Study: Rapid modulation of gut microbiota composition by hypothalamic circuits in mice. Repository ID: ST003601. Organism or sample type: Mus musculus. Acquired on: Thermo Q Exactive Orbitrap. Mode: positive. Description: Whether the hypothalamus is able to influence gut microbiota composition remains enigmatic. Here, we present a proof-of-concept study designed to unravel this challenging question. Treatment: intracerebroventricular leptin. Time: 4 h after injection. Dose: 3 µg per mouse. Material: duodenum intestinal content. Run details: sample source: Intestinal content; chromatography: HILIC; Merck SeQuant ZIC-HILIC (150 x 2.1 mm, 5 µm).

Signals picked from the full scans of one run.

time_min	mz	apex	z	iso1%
19.42	181.0143	3.5e4	-	-
19.42	217.1046	3.5e4	-	-
19.47	83.0809	1.5e5	-	-
19.47	227.9254	3.9e4	-	-
19.47	123.0916	3.8e4	-	-
19.47	132.1069	3.5e4	-	-
19.53	246.1808	7.7e4	-	-
19.58	76.0393	1.7e6	1	2
19.58	204.1341	5.0e4	-	-
19.58	118.0906	3.7e4	-	-
19.58	393.2968	3.3e4	-	-
19.63	114.0343	6.1e4	-	-
19.63	83.0668	3.9e4	-	-
19.63	223.9615	3.1e4	-	-
19.69	150.0583	1.4e6	-	-
19.69	115.0695	1.3e6	-	-
19.69	144.9821	1.1e6	-	-
19.69	83.0579	3.5e5	-	-
19.69	118.0661	2.7e5	-	-
19.69	194.1175	2.2e5	-	-
19.69	114.0623	2.1e5	-	-
19.69	175.1075	1.8e5	-	-
19.69	168.1230	1.5e5	-	-
19.69	142.9480	1.2e5	-	-
19.69	213.1232	1.0e5	-	-
19.69	231.1700	8.5e4	-	-
19.69	227.1387	5.5e4	-	-
19.69	241.1543	5.0e4	-	-
19.69	292.2266	4.7e4	-	-
19.69	245.1857	4.3e4	-	-
19.69	188.1281	4.0e4	-	-
19.69	264.1200	3.7e4	-	-
19.69	208.1330	3.7e4	-	-
19.69	211.1076	3.6e4	-	-
19.69	172.0967	3.5e4	-	-
19.69	179.1178	3.2e4	-	-
19.74	277.9216	5.9e4	-	-
19.74	250.9027	3.9e4	-	-
19.74	420.3101	3.2e4	-	-
19.79	131.1291	1.0e6	-	-
